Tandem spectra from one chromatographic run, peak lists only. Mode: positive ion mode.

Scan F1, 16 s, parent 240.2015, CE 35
58.8042 ... 62.0, 64.8879 ... 100.0, 67.8018 ... 65.7, 73.9039 ... 54.3, 88.1600 ... 61.6, 90.6940 ... 59.6,
96.8376 ... 73.7, 97.1568 ... 62.3, 97.3333 ... 54.7, 116.7823 ... 70.1, 120.8990 ... 65.1, 165.6263 ... 59.2

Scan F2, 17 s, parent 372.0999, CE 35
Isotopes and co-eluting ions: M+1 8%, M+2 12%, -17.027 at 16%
73.0472 ... 100.0, 74.0468 ... 15.4, 74.0505 ... 10.7, 91.0578 ... 96.9, 92.0573 ... 11.4, 92.0611 ... 8.4,
149.0452 ... 2.8, 167.0557 ... 4.3, 268.0000 ... 4.2, 268.9795 ... 15.6, 269.9792 ... 20.7, 285.0107 ... 42.0,
286.0106 ... 65.1, 300.0635 ... 5.5, 304.0220 ... 2.5, 355.0708 ... 9.5, 356.0716 ... 65.0, 357.0695 ... 2.5

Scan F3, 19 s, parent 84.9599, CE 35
51.0696 ... 95.1, 56.7037 ... 79.8, 67.3954 ... 90.3, 67.6831 ... 100.0, 69.4035 ... 82.6, 77.7223 ... 85.4,
83.3973 ... 87.3

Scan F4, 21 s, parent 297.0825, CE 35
55.9042 ... 7.8, 73.0472 ... 83.0, 91.0576 ... 32.1, 225.0435 ... 24.1, 265.0207 ... 11.9, 266.9998 ... 82.9,
268.9797 ... 11.5, 281.0522 ... 55.8, 283.0316 ... 100.0

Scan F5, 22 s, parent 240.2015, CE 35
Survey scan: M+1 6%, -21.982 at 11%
72.9426 ... 84.9, 130.8542 ... 91.9, 139.9097 ... 100.0, 155.9729 ... 92.2

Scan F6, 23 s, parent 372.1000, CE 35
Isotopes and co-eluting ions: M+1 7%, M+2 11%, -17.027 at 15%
61.0105 ... 4.6, 73.0472 ... 100.0, 74.0468 ... 16.1, 74.0506 ... 8.2, 75.0262 ... 3.5, 91.0579 ... 81.7,
92.0570 ... 13.8, 92.0607 ... 7.3, 268.0002 ... 4.4, 268.9801 ... 11.5, 269.9794 ... 20.0, 284.0309 ... 2.9,
285.0107 ... 36.5, 286.0110 ... 64.3, 299.0624 ... 2.9, 300.0627 ... 7.6, 355.0713 ... 11.7, 356.0717 ... 67.6

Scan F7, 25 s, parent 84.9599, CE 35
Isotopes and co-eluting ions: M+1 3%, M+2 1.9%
56.9650 ... 100.0, 57.0548 ... 67.9, 57.9542 ... 68.8, 82.9507 ... 61.8

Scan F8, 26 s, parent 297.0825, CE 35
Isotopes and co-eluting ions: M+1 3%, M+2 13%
69.0702 ... 15.1, 73.0473 ... 84.0, 91.0576 ... 44.1, 92.9805 ... 8.4, 198.7796 ... 9.6, 225.0431 ... 20.0,
265.0207 ... 22.1, 267.0001 ... 89.5, 281.0522 ... 88.0, 283.0313 ... 100.0

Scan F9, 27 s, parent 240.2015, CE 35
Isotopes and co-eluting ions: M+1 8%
53.9669 ... 79.9, 139.8405 ... 95.4, 139.9420 ... 94.0, 172.0775 ... 100.0, 188.0948 ... 93.4, 200.2090 ... 94.0

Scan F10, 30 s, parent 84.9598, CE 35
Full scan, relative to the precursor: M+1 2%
51.5313 ... 25.3, 51.5757 ... 26.0, 52.8265 ... 26.3, 56.1237 ... 31.3, 56.9650 ... 100.0, 69.9812 ... 24.1,
84.9600 ... 27.3

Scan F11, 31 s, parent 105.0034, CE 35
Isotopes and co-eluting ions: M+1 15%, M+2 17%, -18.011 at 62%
68.9826 ... 34.3, 86.9932 ... 86.7, 105.0038 ... 100.0

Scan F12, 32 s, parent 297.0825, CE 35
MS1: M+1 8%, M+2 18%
73.0472 ... 76.4, 91.0576 ... 43.1, 180.8284 ... 11.1, 182.0712 ... 9.5, 197.1550 ... 9.4, 225.0436 ... 23.6,
265.0210 ... 21.0, 267.0003 ... 76.7, 281.0518 ... 68.5, 283.0313 ... 100.0

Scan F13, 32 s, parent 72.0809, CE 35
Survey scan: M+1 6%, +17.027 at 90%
72.0812 ... 100.0

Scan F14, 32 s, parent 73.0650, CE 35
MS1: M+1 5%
55.0546 ... 100.0, 73.0652 ... 75.1

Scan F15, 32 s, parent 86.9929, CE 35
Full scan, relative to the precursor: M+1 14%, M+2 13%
54.6118 ... 94.6, 57.4097 ... 100.0, 81.5937 ... 98.5

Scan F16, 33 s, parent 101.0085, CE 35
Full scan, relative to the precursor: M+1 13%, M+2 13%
50.6845 ... 22.0, 53.7583 ... 23.8, 55.0544 ... 100.0, 59.0493 ... 69.1, 74.4756 ... 22.0, 81.5634 ... 23.1

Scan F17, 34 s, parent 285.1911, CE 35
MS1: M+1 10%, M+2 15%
80.9484 ... 100.0, 88.0845 ... 20.9, 90.8919 ... 24.4, 90.9771 ... 18.5, 145.0350 ... 50.6, 156.9357 ... 19.0,
185.0036 ... 20.0

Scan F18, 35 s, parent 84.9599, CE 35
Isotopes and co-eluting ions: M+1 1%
50.4896 ... 86.6, 69.2542 ... 100.0

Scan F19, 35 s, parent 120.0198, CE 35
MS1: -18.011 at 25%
52.9473 ... 41.9, 54.0767 ... 37.6, 70.9450 ... 31.1, 87.9937 ... 100.0, 98.9146 ... 40.3, 105.0036 ... 65.6,
106.0044 ... 90.8

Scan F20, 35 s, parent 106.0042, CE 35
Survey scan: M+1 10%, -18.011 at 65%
86.9932 ... 100.0, 87.9937 ... 69.8, 95.8548 ... 59.3, 106.0045 ... 70.5

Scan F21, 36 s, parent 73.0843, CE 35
52.2961 ... 21.7, 52.6094 ... 21.2, 55.0544 ... 56.8, 57.3344 ... 17.0, 61.2492 ... 19.4, 61.2805 ... 17.1,
66.7345 ... 18.4, 68.5187 ... 19.3, 73.0846 ... 100.0

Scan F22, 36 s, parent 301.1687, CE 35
53.9820 ... 2.2, 62.9820 ... 2.6, 72.0812 ... 16.7, 96.9223 ... 21.9, 118.9841 ... 2.3, 150.0919 ... 2.5,
164.9305 ... 61.9, 186.9126 ... 100.0, 204.9230 ... 11.0, 217.1155 ... 2.6, 254.9004 ... 19.6, 272.9514 ... 2.3

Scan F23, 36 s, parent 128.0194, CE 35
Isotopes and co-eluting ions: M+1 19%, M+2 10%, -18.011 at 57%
53.9439 ... 91.1, 60.4480 ... 94.5, 67.0546 ... 98.7, 84.0615 ... 86.4, 86.3431 ... 100.0, 93.4519 ... 87.6,
98.6064 ... 88.3, 105.1583 ... 95.4, 112.6026 ... 91.4, 115.4909 ... 93.5

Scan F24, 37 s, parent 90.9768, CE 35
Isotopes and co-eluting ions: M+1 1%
58.2795 ... 10.3, 58.7317 ... 11.9, 62.9822 ... 90.0, 68.4117 ... 11.2, 68.7744 ... 11.4, 70.7509 ... 11.2,
73.0845 ... 100.0, 73.4653 ... 10.9, 79.5689 ... 10.7, 81.7588 ... 12.0, 90.9771 ... 25.0

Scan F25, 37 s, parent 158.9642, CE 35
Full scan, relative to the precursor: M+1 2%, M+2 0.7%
90.9772 ... 100.0

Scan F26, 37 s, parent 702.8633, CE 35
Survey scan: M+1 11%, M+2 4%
80.9483 ... 100.0, 82.9453 ... 20.7, 90.9771 ... 18.5, 96.9223 ... 13.2, 196.8658 ... 19.9, 198.8629 ... 11.9,
206.8946 ... 29.1, 208.8916 ... 12.3, 216.9234 ... 33.7, 226.9520 ... 8.4, 254.8244 ... 14.2, 256.8216 ... 20.5,
264.8539 ... 11.4, 266.8510 ... 8.0, 382.7690 ... 12.7, 390.8000 ... 7.9, 392.7978 ... 10.2, 440.7271 ... 9.0

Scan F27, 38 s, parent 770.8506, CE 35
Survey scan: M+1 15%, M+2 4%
80.9483 ... 100.0, 82.9454 ... 22.5, 90.9771 ... 19.5, 96.9223 ... 33.3, 98.9194 ... 12.2, 196.8657 ... 20.1,
198.8629 ... 14.8, 206.8946 ... 30.0, 208.8914 ... 14.1, 216.9234 ... 38.9, 226.9521 ... 10.4, 254.8243 ... 13.5,
256.8213 ... 19.0, 264.8537 ... 13.4, 266.8506 ... 9.4, 382.7684 ... 13.2, 390.7993 ... 11.3, 392.7966 ... 12.2

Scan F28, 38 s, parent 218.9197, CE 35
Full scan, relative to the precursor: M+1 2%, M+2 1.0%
80.9482 ... 2.8, 82.9454 ... 100.0, 90.9771 ... 19.6

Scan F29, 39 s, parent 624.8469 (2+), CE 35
80.9483 ... 100.0, 82.9453 ... 21.9, 96.9222 ... 41.7, 98.9193 ... 15.7, 138.9070 ... 11.0, 196.8657 ... 37.9,
198.8628 ... 26.2, 206.8945 ... 30.2, 216.9233 ... 12.1, 254.8244 ... 46.6, 256.8216 ... 50.0, 264.8534 ... 13.9,
266.8505 ... 11.5, 372.7393 ... 14.6, 380.7711 ... 13.9, 382.7679 ... 21.8, 430.6980 ... 19.4, 440.7270 ... 13.5

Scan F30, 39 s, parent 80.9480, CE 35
51.6140 ... 3.1, 51.7180 ... 3.7, 53.9265 ... 4.3, 56.3349 ... 3.8, 57.5928 ... 3.0, 58.4840 ... 4.3,
69.6347 ... 3.5, 79.2963 ... 3.2, 80.9483 ... 100.0

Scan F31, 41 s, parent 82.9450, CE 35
54.6562 ... 21.0, 80.3055 ... 21.5, 82.9451 ... 100.0

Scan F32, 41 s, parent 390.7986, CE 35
73.0471 ... 15.6, 80.9482 ... 35.5, 96.9222 ... 100.0, 98.9193 ... 51.8, 149.0238 ... 39.8, 149.9951 ... 14.9,
167.0557 ... 24.1, 214.0072 ... 68.5, 215.0105 ... 23.4, 223.0647 ... 24.0, 224.0641 ... 32.2, 225.0437 ... 64.2,
226.0441 ... 30.3, 227.0399 ... 19.9, 271.9661 ... 23.2, 273.9628 ... 15.6, 300.0637 ... 24.2, 301.0602 ... 15.2

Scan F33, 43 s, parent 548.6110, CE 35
52.0718 ... 51.4, 69.0810 ... 52.1, 149.9829 ... 83.0, 150.0014 ... 100.0, 158.1255 ... 47.4, 170.0427 ... 68.7,
175.9786 ... 51.9, 200.0897 ... 54.4, 253.1395 ... 56.6, 273.1520 ... 54.0, 332.7235 ... 55.2

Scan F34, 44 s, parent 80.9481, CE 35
53.0388 ... 25.6, 79.0548 ... 100.0

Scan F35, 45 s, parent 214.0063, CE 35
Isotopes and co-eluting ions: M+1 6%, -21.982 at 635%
51.9028 ... 24.0, 51.9486 ... 25.2, 62.9819 ... 24.2, 69.0702 ... 37.2, 95.0495 ... 57.6, 100.8641 ... 28.1,
127.1485 ... 26.8, 127.9702 ... 27.8, 214.0069 ... 100.0

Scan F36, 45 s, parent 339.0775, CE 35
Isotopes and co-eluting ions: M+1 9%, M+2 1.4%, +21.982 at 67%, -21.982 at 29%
62.9821 ... 7.3, 72.0811 ... 3.1, 174.0143 ... 12.9, 174.9984 ... 8.3, 192.0250 ... 100.0

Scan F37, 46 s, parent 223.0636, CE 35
95.0245 ... 2.8, 112.0512 ... 100.0

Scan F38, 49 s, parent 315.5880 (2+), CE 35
70.0656 ... 2.9, 72.0813 ... 35.1, 84.0812 ... 8.5, 97.0289 ... 4.3, 136.0625 ... 100.0, 137.0657 ... 4.8,
150.0919 ... 9.1, 168.1025 ... 5.6, 178.0730 ... 2.0, 232.0836 ... 2.8, 248.0691 ... 4.3, 266.0798 ... 19.7,
283.1064 ... 6.6, 348.0717 ... 12.4

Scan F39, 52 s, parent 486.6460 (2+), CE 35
72.0812 ... 30.8, 84.0811 ... 5.1, 85.0289 ... 9.9, 97.0288 ... 5.8, 127.0396 ... 9.1, 136.0624 ... 100.0,
137.0655 ... 4.6, 145.0504 ... 9.3, 150.0918 ... 8.4, 168.1022 ... 3.5, 248.0687 ... 5.4, 266.0797 ... 33.7,
283.1064 ... 64.1, 284.1102 ... 4.3, 315.5888 ... 6.5, 348.0716 ... 65.3, 348.0957 ... 3.6, 349.0739 ... 5.6

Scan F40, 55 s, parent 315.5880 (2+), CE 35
70.0654 ... 3.3, 72.0812 ... 38.3, 84.0813 ... 11.0, 97.0287 ... 3.4, 136.0624 ... 100.0, 137.0654 ... 5.6,
150.0918 ... 7.0, 168.1023 ... 4.6, 173.5356 ... 8.8, 214.0732 ... 2.7, 223.0642 ... 5.2, 225.0435 ... 5.7,
232.0829 ... 3.0, 248.0687 ... 2.6, 266.0799 ... 21.0, 283.1064 ... 7.4, 284.0913 ... 2.7, 348.0721 ... 16.2

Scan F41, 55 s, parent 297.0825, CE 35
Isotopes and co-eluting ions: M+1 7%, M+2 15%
55.0417 ... 10.2, 73.0470 ... 49.0, 77.9581 ... 9.8, 91.0577 ... 37.7, 99.9020 ... 12.7, 120.0904 ... 11.0,
140.8228 ... 11.6, 150.1970 ... 10.9, 225.0437 ... 28.4, 265.0208 ... 14.2, 267.0002 ... 100.0, 281.0524 ... 64.8,
283.0321 ... 91.7

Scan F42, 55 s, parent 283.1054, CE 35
55.0544 ... 74.7, 57.0702 ... 100.0, 60.9647 ... 46.0, 69.0702 ... 99.3, 71.0859 ... 47.8, 111.1318 ... 59.8,
134.0967 ... 57.2, 204.9766 ... 52.4

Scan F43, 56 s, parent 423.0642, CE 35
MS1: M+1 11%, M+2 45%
157.9345 ... 26.3, 216.7914 ... 28.8, 240.9350 ... 27.9, 287.1789 ... 32.2, 365.1064 ... 100.0, 403.3814 ... 29.1,
415.0793 ... 30.1

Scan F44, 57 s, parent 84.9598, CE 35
50.5422 ... 91.7, 56.6259 ... 84.7, 64.2318 ... 94.4, 68.0910 ... 89.2, 68.4931 ... 100.0, 79.9705 ... 85.2,
80.0085 ... 93.3

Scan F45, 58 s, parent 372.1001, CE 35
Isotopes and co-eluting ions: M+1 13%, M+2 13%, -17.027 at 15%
61.0107 ... 3.6, 73.0472 ... 100.0, 74.0468 ... 16.6, 74.0504 ... 8.3, 75.0263 ... 4.4, 91.0578 ... 91.6,
92.0572 ... 14.3, 92.0609 ... 9.9, 167.0558 ... 3.5, 266.9998 ... 3.7, 268.9795 ... 16.0, 269.9791 ... 24.8,
284.0323 ... 3.9, 285.0107 ... 38.2, 286.0108 ... 60.5, 300.0638 ... 5.8, 355.0703 ... 9.2, 356.0718 ... 66.4

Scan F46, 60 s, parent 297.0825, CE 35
57.0721 ... 11.5, 73.0472 ... 77.8, 79.0216 ... 16.5, 81.0174 ... 13.1, 81.0702 ... 12.0, 82.9484 ... 11.9,
91.0577 ... 39.9, 101.9694 ... 11.1, 121.0747 ... 10.6, 124.9951 ... 12.4, 146.9307 ... 10.6, 225.0437 ... 30.7,
265.0197 ... 19.7, 267.0000 ... 95.4, 281.0520 ... 63.6, 283.0312 ... 100.0

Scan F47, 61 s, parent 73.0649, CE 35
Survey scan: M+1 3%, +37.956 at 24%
55.0546 ... 100.0, 73.0650 ... 63.7

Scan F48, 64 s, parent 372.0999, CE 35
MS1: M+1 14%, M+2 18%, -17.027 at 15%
73.0472 ... 100.0, 74.0468 ... 12.3, 74.0505 ... 11.7, 75.0263 ... 4.5, 82.9915 ... 2.6, 91.0579 ... 94.2,
92.0573 ... 11.7, 92.0610 ... 9.8, 122.0824 ... 2.6, 267.0002 ... 5.5, 268.0004 ... 2.9, 268.9792 ... 13.5,
269.9794 ... 18.9, 285.0106 ... 42.5, 286.0107 ... 61.2, 300.0637 ... 6.5, 355.0714 ... 9.0, 356.0719 ... 73.8

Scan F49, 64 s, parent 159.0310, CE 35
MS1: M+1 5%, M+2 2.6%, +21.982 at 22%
61.0110 ... 6.1, 63.0068 ... 5.7, 63.9981 ... 16.3, 65.9939 ... 13.2, 79.0217 ... 100.0, 80.0250 ... 4.1,
81.0175 ... 94.1

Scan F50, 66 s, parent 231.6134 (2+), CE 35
70.0653 ... 9.0, 79.0217 ... 55.1, 82.0656 ... 51.6, 84.0447 ... 11.9, 84.0811 ... 7.9, 90.0553 ... 7.8,
128.0712 ... 100.0, 129.0743 ... 7.7, 173.0929 ... 21.9, 187.7612 ... 4.0, 191.1034 ... 6.3, 193.0970 ... 4.1,
199.1083 ... 28.6, 200.1114 ... 4.0, 239.1029 ... 7.6, 244.1304 ... 10.2, 262.1412 ... 19.2, 302.1360 ... 11.6

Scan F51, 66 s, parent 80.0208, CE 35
61.0111 ... 20.1, 62.0189 ... 6.4, 62.9903 ... 4.1, 63.9983 ... 100.0, 64.9975 ... 2.5, 65.0015 ... 3.6,
80.0211 ... 2.2

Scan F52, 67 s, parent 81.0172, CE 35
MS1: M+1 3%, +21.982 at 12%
62.0142 ... 2.7, 63.0068 ... 21.0, 63.9981 ... 9.1, 64.0146 ... 7.8, 64.9860 ... 4.1, 64.9975 ... 5.1,
65.0015 ... 5.2, 65.9939 ... 100.0, 79.0547 ... 4.9, 81.0175 ... 82.4

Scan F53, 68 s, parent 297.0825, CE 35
73.0473 ... 58.9, 79.0217 ... 20.8, 81.0174 ... 9.3, 91.0577 ... 30.9, 117.1164 ... 8.9, 121.8337 ... 8.7,
149.1669 ... 9.3, 199.2383 ... 10.9, 225.0436 ... 26.2, 227.0228 ... 12.6, 266.9998 ... 79.2, 281.0524 ... 55.4,
283.0315 ... 100.0

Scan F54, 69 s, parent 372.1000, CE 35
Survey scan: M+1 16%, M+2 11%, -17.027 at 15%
61.0107 ... 3.8, 73.0472 ... 100.0, 74.0469 ... 14.0, 74.0505 ... 9.3, 91.0578 ... 93.0, 92.0572 ... 12.4,
92.0610 ... 10.4, 167.0557 ... 4.2, 268.0006 ... 3.7, 268.9796 ... 14.3, 269.9791 ... 20.7, 285.0107 ... 41.6,
286.0110 ... 65.3, 287.0086 ... 3.0, 300.0631 ... 6.7, 304.0212 ... 3.0, 355.0711 ... 8.3, 356.0719 ... 77.6

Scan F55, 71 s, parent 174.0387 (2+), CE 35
56.9425 ... 7.5, 59.9087 ... 5.1, 60.2007 ... 4.5, 61.4834 ... 4.8, 64.3547 ... 4.6, 65.5584 ... 5.2,
69.0700 ... 5.2, 71.9203 ... 4.7, 88.4925 ... 5.8, 100.0761 ... 37.4, 113.9643 ... 28.1, 113.9678 ... 5.3,
174.0392 ... 100.0, 179.2026 ... 4.7, 223.1949 ... 5.3, 302.9460 ... 5.4

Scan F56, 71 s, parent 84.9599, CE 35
52.4060 ... 91.2, 58.6082 ... 96.4, 64.6316 ... 82.5, 67.0546 ... 100.0, 74.6275 ... 83.8

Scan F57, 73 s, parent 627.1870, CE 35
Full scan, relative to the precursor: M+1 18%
62.0876 ... 16.1, 174.0394 ... 100.0, 263.0053 ... 16.4, 285.1251 ... 17.4, 325.0889 ... 27.7, 370.1954 ... 16.9,
457.9317 ... 20.9, 475.9929 ... 16.7, 552.1066 ... 17.1, 617.2002 ... 20.5

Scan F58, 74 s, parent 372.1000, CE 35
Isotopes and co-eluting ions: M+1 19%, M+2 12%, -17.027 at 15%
61.0107 ... 3.4, 73.0472 ... 100.0, 74.0468 ... 15.2, 74.0505 ... 10.9, 75.0262 ... 4.6, 91.0578 ... 85.2,
92.0572 ... 15.1, 92.0609 ... 10.0, 267.9994 ... 4.2, 268.9797 ... 15.5, 269.9791 ... 24.0, 284.0310 ... 3.8,
285.0107 ... 45.1, 286.0108 ... 67.4, 300.0629 ... 5.5, 304.0220 ... 3.3, 355.0703 ... 11.2, 356.0718 ... 76.6

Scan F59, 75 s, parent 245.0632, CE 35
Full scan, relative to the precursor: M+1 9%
50.0546 ... 6.0, 58.9408 ... 6.1, 117.9913 ... 6.5, 168.1922 ... 6.5, 201.7933 ... 6.3, 203.9417 ... 7.6,
207.7687 ... 6.9, 228.7719 ... 7.1, 245.0640 ... 100.0

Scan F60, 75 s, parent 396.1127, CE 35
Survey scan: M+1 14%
112.0473 ... 7.4, 174.0393 ... 100.0, 310.6753 ... 7.3, 386.8338 ... 7.6

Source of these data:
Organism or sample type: Vibrio cholerae
Acquired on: Thermo Fusion Orbitrap
This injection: strain: N16961 background; method: rp pos; material: bacterial cells; sample source: Bacterial origin; factor: mutanat
Project: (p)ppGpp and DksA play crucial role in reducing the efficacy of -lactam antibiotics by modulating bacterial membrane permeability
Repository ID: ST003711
